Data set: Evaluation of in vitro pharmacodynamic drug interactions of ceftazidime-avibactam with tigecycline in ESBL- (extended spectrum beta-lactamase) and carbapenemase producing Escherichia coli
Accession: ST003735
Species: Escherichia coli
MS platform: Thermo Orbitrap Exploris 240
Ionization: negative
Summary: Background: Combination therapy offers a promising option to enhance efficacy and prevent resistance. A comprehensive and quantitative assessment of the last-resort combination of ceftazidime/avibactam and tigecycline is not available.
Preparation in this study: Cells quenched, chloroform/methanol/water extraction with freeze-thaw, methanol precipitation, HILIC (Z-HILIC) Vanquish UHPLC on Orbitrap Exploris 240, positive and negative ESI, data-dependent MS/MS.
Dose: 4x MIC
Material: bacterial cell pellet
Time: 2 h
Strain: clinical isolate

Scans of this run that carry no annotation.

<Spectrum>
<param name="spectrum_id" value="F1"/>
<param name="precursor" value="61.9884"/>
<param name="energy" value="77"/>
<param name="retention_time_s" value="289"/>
<peak_mz>61.988 45.994</peak_mz>
<abundance>100 7</abundance>
</Spectrum>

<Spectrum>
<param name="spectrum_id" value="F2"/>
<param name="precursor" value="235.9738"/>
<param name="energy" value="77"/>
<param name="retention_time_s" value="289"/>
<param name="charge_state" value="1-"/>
<peak_mz>59.014 192.118</peak_mz>
<abundance>100 14</abundance>
</Spectrum>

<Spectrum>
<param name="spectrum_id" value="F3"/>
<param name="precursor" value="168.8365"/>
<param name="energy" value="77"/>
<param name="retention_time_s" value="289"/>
<peak_mz>152.062 72.009 168.837 61.038</peak_mz>
<abundance>100 34 26 13</abundance>
</Spectrum>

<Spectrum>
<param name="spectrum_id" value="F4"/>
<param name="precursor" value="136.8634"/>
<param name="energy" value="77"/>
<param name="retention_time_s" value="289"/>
<peak_mz>136.863 90.096</peak_mz>
<abundance>100 6</abundance>
</Spectrum>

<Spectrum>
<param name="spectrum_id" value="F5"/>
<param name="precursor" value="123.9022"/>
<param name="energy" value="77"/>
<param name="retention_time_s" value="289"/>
<peak_mz>123.902 40.167 86.115 98.681 84.486 81.322 63.858 46.950 56.394 117.767</peak_mz>
<abundance>100 8 8 7 7 7 7 7 6 6</abundance>
</Spectrum>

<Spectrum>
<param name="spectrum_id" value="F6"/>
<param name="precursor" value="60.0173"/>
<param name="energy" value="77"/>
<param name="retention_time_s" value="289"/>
<peak_mz>60.017</peak_mz>
<abundance>100</abundance>
</Spectrum>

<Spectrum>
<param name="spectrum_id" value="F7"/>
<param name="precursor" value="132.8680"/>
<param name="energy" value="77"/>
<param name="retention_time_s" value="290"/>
<peak_mz>132.868</peak_mz>
<abundance>100</abundance>
</Spectrum>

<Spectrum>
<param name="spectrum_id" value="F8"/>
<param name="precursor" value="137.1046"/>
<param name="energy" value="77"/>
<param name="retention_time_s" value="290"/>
<peak_mz>137.105 90.096 88.080</peak_mz>
<abundance>100 1 1</abundance>
</Spectrum>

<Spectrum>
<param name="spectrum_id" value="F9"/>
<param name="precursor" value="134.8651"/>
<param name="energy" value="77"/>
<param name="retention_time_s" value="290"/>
<peak_mz>134.866 99.926 60.058 52.054</peak_mz>
<abundance>100 2 2 1</abundance>
</Spectrum>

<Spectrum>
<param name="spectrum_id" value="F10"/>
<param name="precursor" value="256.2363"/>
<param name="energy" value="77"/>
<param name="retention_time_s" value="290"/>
<peak_mz>256.236 50.248</peak_mz>
<abundance>100 9</abundance>
</Spectrum>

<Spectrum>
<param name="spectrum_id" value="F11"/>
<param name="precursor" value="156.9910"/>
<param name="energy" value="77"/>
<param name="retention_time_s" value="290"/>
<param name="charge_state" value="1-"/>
<peak_mz>59.014 112.922 119.965</peak_mz>
<abundance>100 15 8</abundance>
</Spectrum>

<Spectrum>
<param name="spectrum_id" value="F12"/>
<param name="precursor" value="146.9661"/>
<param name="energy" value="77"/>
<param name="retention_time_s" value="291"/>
<peak_mz>61.988 45.994</peak_mz>
<abundance>100 3</abundance>
</Spectrum>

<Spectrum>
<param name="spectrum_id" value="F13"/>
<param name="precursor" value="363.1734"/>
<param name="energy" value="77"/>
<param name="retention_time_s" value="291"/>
<peak_mz>170.092 153.065 72.010 312.171 94.117</peak_mz>
<abundance>100 37 10 6 6</abundance>
</Spectrum>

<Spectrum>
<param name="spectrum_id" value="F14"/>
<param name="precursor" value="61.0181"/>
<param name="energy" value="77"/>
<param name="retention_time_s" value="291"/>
<peak_mz>61.018</peak_mz>
<abundance>100</abundance>
</Spectrum>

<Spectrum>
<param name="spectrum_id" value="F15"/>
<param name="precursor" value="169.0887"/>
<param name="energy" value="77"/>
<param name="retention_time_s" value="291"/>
<peak_mz>152.062 169.089 72.009 108.073 120.926</peak_mz>
<abundance>100 43 41 12 9</abundance>
</Spectrum>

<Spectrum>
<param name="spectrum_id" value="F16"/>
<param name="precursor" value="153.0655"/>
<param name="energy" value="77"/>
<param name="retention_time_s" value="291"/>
<peak_mz>109.076 153.066 104.457 52.833 132.957 72.744</peak_mz>
<abundance>100 98 32 28 27 24</abundance>
</Spectrum>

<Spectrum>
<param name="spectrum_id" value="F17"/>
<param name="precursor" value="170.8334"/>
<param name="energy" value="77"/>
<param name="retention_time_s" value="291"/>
<peak_mz>154.069 170.833 73.013</peak_mz>
<abundance>100 73 30</abundance>
</Spectrum>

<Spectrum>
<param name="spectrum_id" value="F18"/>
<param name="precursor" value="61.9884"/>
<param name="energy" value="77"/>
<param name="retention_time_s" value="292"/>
<peak_mz>61.988 45.994</peak_mz>
<abundance>100 7</abundance>
</Spectrum>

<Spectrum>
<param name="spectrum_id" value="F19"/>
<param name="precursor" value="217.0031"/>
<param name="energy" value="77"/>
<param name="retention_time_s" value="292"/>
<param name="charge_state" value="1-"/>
<peak_mz>59.014 174.993 217.004 69.254 57.301 74.651 72.210 105.309</peak_mz>
<abundance>100 31 11 4 4 4 4 3</abundance>
</Spectrum>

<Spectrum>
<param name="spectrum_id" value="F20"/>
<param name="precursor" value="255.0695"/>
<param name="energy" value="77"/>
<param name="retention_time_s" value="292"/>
<peak_mz>61.988 170.092 73.945 125.155</peak_mz>
<abundance>100 6 5 5</abundance>
</Spectrum>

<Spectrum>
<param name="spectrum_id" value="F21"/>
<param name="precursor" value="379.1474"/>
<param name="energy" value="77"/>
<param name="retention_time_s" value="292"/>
<peak_mz>170.092 153.066 115.692 51.131 163.657 90.088 223.656 53.733 52.162</peak_mz>
<abundance>100 45 11 10 10 10 10 9 9</abundance>
</Spectrum>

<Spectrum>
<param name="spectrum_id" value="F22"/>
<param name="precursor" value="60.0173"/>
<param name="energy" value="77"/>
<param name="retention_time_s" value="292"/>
<peak_mz>60.017 59.014</peak_mz>
<abundance>100 1</abundance>
</Spectrum>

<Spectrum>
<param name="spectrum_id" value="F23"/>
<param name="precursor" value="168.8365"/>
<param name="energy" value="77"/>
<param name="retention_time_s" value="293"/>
<peak_mz>152.062 72.009 168.837 96.073 108.073 147.919</peak_mz>
<abundance>100 52 24 12 11 8</abundance>
</Spectrum>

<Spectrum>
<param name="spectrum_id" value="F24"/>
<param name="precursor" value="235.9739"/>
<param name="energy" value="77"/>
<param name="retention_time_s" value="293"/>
<peak_mz>59.014 220.831 52.986</peak_mz>
<abundance>100 13 12</abundance>
</Spectrum>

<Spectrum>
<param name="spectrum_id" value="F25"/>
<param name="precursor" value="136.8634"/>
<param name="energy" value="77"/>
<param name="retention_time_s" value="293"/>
<peak_mz>136.863 90.096 41.968 94.094</peak_mz>
<abundance>100 7 4 4</abundance>
</Spectrum>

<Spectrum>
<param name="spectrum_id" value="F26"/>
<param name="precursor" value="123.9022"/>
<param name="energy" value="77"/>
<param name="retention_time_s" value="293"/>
<peak_mz>123.902 62.037 94.266 104.208 75.523 42.058 52.599 113.335</peak_mz>
<abundance>100 6 6 6 5 5 5 5</abundance>
</Spectrum>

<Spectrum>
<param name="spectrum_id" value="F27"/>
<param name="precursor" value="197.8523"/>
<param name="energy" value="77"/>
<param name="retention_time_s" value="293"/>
<peak_mz>61.989 74.645 46.436 133.232 74.782 51.817 54.754</peak_mz>
<abundance>100 17 14 14 14 14 13</abundance>
</Spectrum>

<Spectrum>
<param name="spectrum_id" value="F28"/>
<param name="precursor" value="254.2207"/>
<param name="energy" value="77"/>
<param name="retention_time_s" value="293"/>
<peak_mz>254.220 61.988 188.023 65.967 230.250 58.936</peak_mz>
<abundance>100 27 21 21 20 19</abundance>
</Spectrum>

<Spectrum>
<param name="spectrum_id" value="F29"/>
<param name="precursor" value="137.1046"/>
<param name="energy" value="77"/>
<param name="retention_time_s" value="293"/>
<peak_mz>137.105 90.096 94.981</peak_mz>
<abundance>100 1 1</abundance>
</Spectrum>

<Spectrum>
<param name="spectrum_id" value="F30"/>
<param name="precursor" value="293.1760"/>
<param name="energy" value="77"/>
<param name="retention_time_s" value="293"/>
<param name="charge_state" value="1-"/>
<peak_mz>221.155 236.106 220.147 192.117 71.014 236.134 221.182 193.160 96.960 131.862</peak_mz>
<abundance>100 67 53 10 8 5 5 4 4 3</abundance>
</Spectrum>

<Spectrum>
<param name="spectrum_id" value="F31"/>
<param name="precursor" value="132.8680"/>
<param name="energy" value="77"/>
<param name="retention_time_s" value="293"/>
<peak_mz>132.868 40.672</peak_mz>
<abundance>100 1</abundance>
</Spectrum>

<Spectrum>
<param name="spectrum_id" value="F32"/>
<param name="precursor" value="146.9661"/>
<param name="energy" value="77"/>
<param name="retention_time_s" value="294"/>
<peak_mz>61.988 45.993</peak_mz>
<abundance>100 5</abundance>
</Spectrum>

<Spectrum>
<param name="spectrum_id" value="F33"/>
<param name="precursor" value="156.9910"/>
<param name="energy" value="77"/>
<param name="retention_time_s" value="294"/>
<peak_mz>59.014 54.779 57.847 94.777</peak_mz>
<abundance>100 11 10 9</abundance>
</Spectrum>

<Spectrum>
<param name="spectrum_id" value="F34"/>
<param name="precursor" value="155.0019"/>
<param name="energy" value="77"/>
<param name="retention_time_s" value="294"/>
<peak_mz>137.745 151.209 46.413 63.218 74.078 135.810</peak_mz>
<abundance>100 93 88 88 88 86</abundance>
</Spectrum>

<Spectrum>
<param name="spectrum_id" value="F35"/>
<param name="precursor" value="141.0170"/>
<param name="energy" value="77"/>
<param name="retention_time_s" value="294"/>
<peak_mz>59.014</peak_mz>
<abundance>100</abundance>
</Spectrum>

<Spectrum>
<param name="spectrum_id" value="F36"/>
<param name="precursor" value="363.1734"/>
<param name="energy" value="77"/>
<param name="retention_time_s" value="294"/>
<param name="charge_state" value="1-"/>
<peak_mz>170.092 153.065 72.009 79.973 85.052 200.224 181.942</peak_mz>
<abundance>100 50 11 3 3 3 3</abundance>
</Spectrum>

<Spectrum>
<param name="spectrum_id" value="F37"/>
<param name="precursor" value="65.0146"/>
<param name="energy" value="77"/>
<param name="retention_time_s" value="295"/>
<peak_mz>65.015</peak_mz>
<abundance>100</abundance>
</Spectrum>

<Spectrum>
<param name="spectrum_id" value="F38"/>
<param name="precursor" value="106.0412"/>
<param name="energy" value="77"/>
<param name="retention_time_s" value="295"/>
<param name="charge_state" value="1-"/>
<peak_mz>106.041 63.930</peak_mz>
<abundance>100 40</abundance>
</Spectrum>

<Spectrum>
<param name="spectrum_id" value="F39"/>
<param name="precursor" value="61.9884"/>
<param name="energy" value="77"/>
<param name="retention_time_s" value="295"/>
<peak_mz>61.988 45.994</peak_mz>
<abundance>100 6</abundance>
</Spectrum>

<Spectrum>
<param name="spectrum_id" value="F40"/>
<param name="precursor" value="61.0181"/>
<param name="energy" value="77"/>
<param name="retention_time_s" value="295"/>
<peak_mz>61.018</peak_mz>
<abundance>100</abundance>
</Spectrum>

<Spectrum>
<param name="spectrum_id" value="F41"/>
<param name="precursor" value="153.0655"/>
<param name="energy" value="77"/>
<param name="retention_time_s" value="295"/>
<peak_mz>109.076 153.066 79.159 74.202 54.107 143.073 108.631 44.460 102.268</peak_mz>
<abundance>100 84 19 17 17 17 17 16 16</abundance>
</Spectrum>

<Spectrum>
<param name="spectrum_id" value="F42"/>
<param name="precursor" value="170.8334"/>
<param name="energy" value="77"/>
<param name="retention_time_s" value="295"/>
<peak_mz>154.069 73.013 72.009 170.834 153.066 110.079 109.076</peak_mz>
<abundance>100 28 25 18 16 8 7</abundance>
</Spectrum>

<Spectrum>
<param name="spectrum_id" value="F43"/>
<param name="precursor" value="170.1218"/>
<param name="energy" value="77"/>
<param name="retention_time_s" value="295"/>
<peak_mz>153.066 72.009 109.076 97.076</peak_mz>
<abundance>100 44 11 8</abundance>
</Spectrum>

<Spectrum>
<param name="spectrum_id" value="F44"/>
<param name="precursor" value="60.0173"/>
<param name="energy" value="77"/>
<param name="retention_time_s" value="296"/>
<peak_mz>60.017 59.014</peak_mz>
<abundance>100 1</abundance>
</Spectrum>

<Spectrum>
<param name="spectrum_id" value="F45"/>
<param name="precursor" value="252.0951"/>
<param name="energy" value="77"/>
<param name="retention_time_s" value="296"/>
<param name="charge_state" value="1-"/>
<peak_mz>170.092 153.066 72.009 97.076</peak_mz>
<abundance>100 58 21 7</abundance>
</Spectrum>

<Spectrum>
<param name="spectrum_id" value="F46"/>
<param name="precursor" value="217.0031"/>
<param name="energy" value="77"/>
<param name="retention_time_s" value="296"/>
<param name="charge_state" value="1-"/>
<peak_mz>59.014 174.992 217.004 55.074 91.884</peak_mz>
<abundance>100 32 10 4 3</abundance>
</Spectrum>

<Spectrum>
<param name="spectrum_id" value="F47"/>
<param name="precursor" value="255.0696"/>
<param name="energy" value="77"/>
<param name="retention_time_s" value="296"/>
<peak_mz>61.988 135.172 69.061 91.961 103.927</peak_mz>
<abundance>100 4 4 4 3</abundance>
</Spectrum>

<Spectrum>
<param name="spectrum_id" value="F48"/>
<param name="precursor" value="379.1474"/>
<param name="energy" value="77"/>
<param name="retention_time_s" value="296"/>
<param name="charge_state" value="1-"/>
<peak_mz>170.092 153.065 72.009 157.858 257.944 85.887</peak_mz>
<abundance>100 38 13 8 7 6</abundance>
</Spectrum>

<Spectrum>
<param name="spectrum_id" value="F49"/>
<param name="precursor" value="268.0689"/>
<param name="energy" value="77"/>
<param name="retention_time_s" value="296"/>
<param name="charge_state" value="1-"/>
<peak_mz>170.091 153.066 89.095 55.992 55.988</peak_mz>
<abundance>100 56 22 20 18</abundance>
</Spectrum>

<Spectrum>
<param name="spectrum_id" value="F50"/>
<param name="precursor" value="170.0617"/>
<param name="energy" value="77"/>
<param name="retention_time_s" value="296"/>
<peak_mz>153.066 72.009 109.076 97.076</peak_mz>
<abundance>100 43 12 7</abundance>
</Spectrum>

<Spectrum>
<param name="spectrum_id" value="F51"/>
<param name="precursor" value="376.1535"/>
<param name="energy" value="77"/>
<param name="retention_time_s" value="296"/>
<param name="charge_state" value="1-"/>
<peak_mz>52.448 137.644 95.362 122.332 149.530 64.563</peak_mz>
<abundance>100 97 94 88 84 81</abundance>
</Spectrum>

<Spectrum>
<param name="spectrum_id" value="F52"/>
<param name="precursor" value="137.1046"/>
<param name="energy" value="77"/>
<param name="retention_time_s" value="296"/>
<peak_mz>137.105 90.096 46.002 94.981</peak_mz>
<abundance>100 1 1 1</abundance>
</Spectrum>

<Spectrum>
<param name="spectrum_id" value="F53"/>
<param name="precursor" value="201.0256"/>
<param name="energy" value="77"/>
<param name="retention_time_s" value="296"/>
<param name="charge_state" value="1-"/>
<peak_mz>59.014 157.036 201.026</peak_mz>
<abundance>100 6 5</abundance>
</Spectrum>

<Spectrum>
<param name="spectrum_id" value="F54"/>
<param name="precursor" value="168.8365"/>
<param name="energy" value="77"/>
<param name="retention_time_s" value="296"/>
<peak_mz>152.062 72.009 168.837 108.073 53.036</peak_mz>
<abundance>100 41 17 13 4</abundance>
</Spectrum>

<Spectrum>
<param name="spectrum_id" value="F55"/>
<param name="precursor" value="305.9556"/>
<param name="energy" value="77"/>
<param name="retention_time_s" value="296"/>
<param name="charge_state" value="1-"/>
<peak_mz>72.009 170.093 153.066 269.979 267.982 60.901</peak_mz>
<abundance>100 92 54 47 35 32</abundance>
</Spectrum>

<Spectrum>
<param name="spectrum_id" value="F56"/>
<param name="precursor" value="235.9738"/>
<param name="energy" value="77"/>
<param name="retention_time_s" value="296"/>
<peak_mz>59.014 192.116 180.944 63.067 157.180</peak_mz>
<abundance>100 15 11 11 11</abundance>
</Spectrum>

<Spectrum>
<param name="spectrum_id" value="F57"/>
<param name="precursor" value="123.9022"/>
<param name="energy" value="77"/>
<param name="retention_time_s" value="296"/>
<peak_mz>123.902 47.476 65.554 98.361 44.814 61.528</peak_mz>
<abundance>100 7 7 6 6 6</abundance>
</Spectrum>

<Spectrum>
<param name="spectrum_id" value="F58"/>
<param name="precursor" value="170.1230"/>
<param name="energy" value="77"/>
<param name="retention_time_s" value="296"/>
<peak_mz>153.066 72.009 109.076 97.075</peak_mz>
<abundance>100 41 13 8</abundance>
</Spectrum>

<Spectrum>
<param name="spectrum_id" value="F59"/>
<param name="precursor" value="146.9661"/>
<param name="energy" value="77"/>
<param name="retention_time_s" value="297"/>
<peak_mz>61.988 45.994</peak_mz>
<abundance>100 5</abundance>
</Spectrum>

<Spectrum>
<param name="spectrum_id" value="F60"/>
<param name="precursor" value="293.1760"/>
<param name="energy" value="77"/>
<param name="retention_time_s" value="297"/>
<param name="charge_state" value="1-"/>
<peak_mz>221.155 236.106 220.147 71.014 192.116 293.179 193.160 218.096</peak_mz>
<abundance>100 75 46 8 8 7 4 3</abundance>
</Spectrum>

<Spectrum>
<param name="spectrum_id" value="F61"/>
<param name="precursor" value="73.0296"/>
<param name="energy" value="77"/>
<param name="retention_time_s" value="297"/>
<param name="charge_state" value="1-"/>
<peak_mz>73.030 42.596</peak_mz>
<abundance>100 3</abundance>
</Spectrum>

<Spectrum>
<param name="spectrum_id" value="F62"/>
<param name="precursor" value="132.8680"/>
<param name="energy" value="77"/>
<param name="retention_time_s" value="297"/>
<peak_mz>132.868 58.335 54.283</peak_mz>
<abundance>100 1 1</abundance>
</Spectrum>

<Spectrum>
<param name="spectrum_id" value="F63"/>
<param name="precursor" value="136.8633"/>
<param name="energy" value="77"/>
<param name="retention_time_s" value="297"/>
<peak_mz>136.863 90.096 119.081 42.054 110.894</peak_mz>
<abundance>100 6 6 5 5</abundance>
</Spectrum>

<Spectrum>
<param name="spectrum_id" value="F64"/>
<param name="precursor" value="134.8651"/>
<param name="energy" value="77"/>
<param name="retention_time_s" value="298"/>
<peak_mz>134.866 99.926 114.875</peak_mz>
<abundance>100 2 2</abundance>
</Spectrum>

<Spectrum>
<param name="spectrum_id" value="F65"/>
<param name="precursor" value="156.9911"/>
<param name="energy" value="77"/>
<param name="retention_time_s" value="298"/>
<peak_mz>59.014 73.035 79.931</peak_mz>
<abundance>100 10 9</abundance>
</Spectrum>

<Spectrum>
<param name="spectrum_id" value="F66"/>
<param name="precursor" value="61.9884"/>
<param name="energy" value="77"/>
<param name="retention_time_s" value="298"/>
<peak_mz>61.988 45.994</peak_mz>
<abundance>100 6</abundance>
</Spectrum>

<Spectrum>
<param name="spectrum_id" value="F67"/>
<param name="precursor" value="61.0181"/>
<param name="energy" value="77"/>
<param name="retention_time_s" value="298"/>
<peak_mz>61.018 44.933</peak_mz>
<abundance>100 1</abundance>
</Spectrum>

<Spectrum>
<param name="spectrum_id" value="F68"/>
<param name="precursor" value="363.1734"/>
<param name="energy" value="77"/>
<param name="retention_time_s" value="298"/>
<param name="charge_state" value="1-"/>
<peak_mz>170.092 153.065 72.009 109.076</peak_mz>
<abundance>100 45 13 5</abundance>
</Spectrum>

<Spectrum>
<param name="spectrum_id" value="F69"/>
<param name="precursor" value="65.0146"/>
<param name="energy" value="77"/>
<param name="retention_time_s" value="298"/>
<peak_mz>65.015 49.568</peak_mz>
<abundance>100 4</abundance>
</Spectrum>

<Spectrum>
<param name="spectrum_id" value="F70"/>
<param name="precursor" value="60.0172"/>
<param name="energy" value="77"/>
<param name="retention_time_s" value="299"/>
<peak_mz>60.017</peak_mz>
<abundance>100</abundance>
</Spectrum>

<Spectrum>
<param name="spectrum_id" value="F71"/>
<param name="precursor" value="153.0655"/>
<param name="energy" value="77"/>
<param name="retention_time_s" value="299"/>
<peak_mz>109.076 153.066 101.542 132.781 96.735 109.841 48.164 64.626 68.418 41.943</peak_mz>
<abundance>100 86 11 11 11 11 10 9 9 9</abundance>
</Spectrum>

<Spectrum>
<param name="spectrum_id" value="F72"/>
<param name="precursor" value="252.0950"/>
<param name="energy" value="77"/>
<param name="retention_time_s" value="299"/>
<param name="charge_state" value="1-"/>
<peak_mz>170.092 153.065 72.009 209.140 109.076 177.190 248.043</peak_mz>
<abundance>100 58 13 6 5 5 5</abundance>
</Spectrum>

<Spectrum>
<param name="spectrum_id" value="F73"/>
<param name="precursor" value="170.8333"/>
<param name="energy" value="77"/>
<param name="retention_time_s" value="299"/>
<peak_mz>154.069 170.833 73.012 72.009 97.076 110.079 109.076 153.066 90.889 73.008</peak_mz>
<abundance>100 27 25 16 9 9 8 7 5 5</abundance>
</Spectrum>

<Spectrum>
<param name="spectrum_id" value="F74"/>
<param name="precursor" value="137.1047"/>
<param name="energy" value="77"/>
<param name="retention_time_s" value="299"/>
<peak_mz>137.105 90.096</peak_mz>
<abundance>100 1</abundance>
</Spectrum>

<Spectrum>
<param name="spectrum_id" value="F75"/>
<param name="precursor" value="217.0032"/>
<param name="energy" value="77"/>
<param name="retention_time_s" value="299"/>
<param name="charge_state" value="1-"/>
<peak_mz>59.014 174.992 217.004 132.981</peak_mz>
<abundance>100 24 7 4</abundance>
</Spectrum>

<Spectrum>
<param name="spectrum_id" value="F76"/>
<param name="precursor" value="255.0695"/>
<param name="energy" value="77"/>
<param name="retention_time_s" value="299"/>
<peak_mz>61.988 237.798 79.083 191.096</peak_mz>
<abundance>100 4 4 3</abundance>
</Spectrum>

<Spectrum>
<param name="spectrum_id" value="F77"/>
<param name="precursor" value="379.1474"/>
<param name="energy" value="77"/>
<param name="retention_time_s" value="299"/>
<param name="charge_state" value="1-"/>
<peak_mz>170.092 153.065 72.009 303.803 144.069 356.410</peak_mz>
<abundance>100 33 8 7 7 7</abundance>
</Spectrum>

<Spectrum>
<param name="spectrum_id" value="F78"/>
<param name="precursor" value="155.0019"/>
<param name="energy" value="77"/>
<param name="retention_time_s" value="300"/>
<peak_mz>49.366 44.645</peak_mz>
<abundance>100 89</abundance>
</Spectrum>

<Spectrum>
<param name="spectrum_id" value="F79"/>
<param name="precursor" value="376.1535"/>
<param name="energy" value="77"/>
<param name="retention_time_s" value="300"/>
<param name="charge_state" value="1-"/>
<peak_mz>90.641 109.644 119.135 112.596</peak_mz>
<abundance>100 100 94 89</abundance>
</Spectrum>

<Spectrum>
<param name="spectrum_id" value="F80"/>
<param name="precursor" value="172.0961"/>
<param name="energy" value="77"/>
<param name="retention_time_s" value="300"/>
<peak_mz>155.070 172.098 74.014 66.806 73.502 58.702</peak_mz>
<abundance>100 41 41 32 31 28</abundance>
</Spectrum>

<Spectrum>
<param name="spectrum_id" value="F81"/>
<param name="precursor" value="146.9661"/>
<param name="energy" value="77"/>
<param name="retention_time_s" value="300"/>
<peak_mz>61.988 45.993</peak_mz>
<abundance>100 4</abundance>
</Spectrum>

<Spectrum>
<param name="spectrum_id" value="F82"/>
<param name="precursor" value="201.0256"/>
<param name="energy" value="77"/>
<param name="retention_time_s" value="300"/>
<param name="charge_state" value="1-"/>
<peak_mz>59.014 201.026 157.036</peak_mz>
<abundance>100 9 7</abundance>
</Spectrum>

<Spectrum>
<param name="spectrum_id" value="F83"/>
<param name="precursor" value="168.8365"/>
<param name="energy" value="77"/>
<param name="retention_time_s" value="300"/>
<peak_mz>152.062 72.009 168.836 108.073 96.073</peak_mz>
<abundance>100 55 25 20 9</abundance>
</Spectrum>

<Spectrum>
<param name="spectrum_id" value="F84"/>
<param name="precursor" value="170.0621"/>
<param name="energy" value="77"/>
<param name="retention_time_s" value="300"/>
<peak_mz>153.065 72.009 109.076 97.076</peak_mz>
<abundance>100 41 11 7</abundance>
</Spectrum>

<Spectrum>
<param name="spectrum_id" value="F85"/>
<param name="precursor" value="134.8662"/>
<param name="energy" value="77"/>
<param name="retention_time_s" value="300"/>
<peak_mz>134.866 99.926 51.302 57.385</peak_mz>
<abundance>100 2 2 2</abundance>
</Spectrum>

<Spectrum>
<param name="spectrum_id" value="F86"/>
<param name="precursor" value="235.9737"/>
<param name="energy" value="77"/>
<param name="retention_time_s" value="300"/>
<peak_mz>59.014 192.116 183.979 57.944 121.131 177.094 99.024 141.911</peak_mz>
<abundance>100 16 11 11 10 10 10 10</abundance>
</Spectrum>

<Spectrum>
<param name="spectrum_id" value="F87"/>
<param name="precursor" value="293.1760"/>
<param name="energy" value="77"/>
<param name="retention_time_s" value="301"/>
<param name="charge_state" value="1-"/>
<peak_mz>221.155 236.106 220.147 192.116 71.014 293.179 142.042 127.965</peak_mz>
<abundance>100 61 53 8 7 6 3 3</abundance>
</Spectrum>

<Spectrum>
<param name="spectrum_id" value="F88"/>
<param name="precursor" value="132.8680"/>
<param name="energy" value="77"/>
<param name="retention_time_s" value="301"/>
<peak_mz>132.868 95.096 70.616</peak_mz>
<abundance>100 2 2</abundance>
</Spectrum>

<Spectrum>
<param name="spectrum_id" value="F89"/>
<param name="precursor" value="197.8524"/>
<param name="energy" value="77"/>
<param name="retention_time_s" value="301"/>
<peak_mz>61.988 133.986 44.924 48.025</peak_mz>
<abundance>100 14 11 10</abundance>
</Spectrum>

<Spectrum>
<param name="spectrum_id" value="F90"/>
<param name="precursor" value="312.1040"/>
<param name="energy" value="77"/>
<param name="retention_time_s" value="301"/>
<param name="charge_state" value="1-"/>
<peak_mz>170.092 153.066 72.009 59.300 60.403 154.245 261.652 155.543 82.832</peak_mz>
<abundance>100 54 24 17 16 15 15 14 13</abundance>
</Spectrum>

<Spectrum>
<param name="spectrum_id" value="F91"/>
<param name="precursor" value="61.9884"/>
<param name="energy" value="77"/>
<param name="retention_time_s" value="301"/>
<peak_mz>61.988 45.994</peak_mz>
<abundance>100 7</abundance>
</Spectrum>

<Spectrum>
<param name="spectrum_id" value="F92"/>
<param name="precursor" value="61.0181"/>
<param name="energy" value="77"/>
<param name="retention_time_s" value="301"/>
<peak_mz>61.018</peak_mz>
<abundance>100</abundance>
</Spectrum>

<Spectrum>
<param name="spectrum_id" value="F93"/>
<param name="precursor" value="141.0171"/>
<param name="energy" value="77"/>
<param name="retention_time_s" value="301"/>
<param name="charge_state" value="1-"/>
<peak_mz>59.014</peak_mz>
<abundance>100</abundance>
</Spectrum>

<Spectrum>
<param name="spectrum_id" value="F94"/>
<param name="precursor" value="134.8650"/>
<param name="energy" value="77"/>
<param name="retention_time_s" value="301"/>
<peak_mz>134.866 41.054</peak_mz>
<abundance>100 2</abundance>
</Spectrum>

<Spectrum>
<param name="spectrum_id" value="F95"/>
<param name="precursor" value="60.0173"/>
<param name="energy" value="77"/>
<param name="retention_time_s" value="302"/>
<peak_mz>60.017</peak_mz>
<abundance>100</abundance>
</Spectrum>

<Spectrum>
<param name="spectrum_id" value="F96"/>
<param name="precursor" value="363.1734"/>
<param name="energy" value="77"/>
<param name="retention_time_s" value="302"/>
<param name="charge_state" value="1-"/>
<peak_mz>170.092 153.065 72.009 129.075 230.879 91.870</peak_mz>
<abundance>100 31 13 4 4 4</abundance>
</Spectrum>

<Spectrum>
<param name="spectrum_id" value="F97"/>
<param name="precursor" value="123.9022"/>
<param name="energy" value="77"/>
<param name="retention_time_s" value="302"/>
<peak_mz>123.902 48.592 62.770</peak_mz>
<abundance>100 6 6</abundance>
</Spectrum>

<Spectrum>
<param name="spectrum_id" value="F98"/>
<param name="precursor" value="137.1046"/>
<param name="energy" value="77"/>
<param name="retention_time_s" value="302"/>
<peak_mz>137.105 90.096 46.002</peak_mz>
<abundance>100 1 1</abundance>
</Spectrum>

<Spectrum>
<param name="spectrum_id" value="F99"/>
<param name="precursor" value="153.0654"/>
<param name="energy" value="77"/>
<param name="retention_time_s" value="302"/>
<peak_mz>109.076 153.066 40.019 121.158</peak_mz>
<abundance>100 96 22 19</abundance>
</Spectrum>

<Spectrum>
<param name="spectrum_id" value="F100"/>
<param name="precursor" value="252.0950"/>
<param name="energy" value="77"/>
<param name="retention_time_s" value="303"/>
<peak_mz>170.092 153.066 72.010 175.040</peak_mz>
<abundance>100 43 15 7</abundance>
</Spectrum>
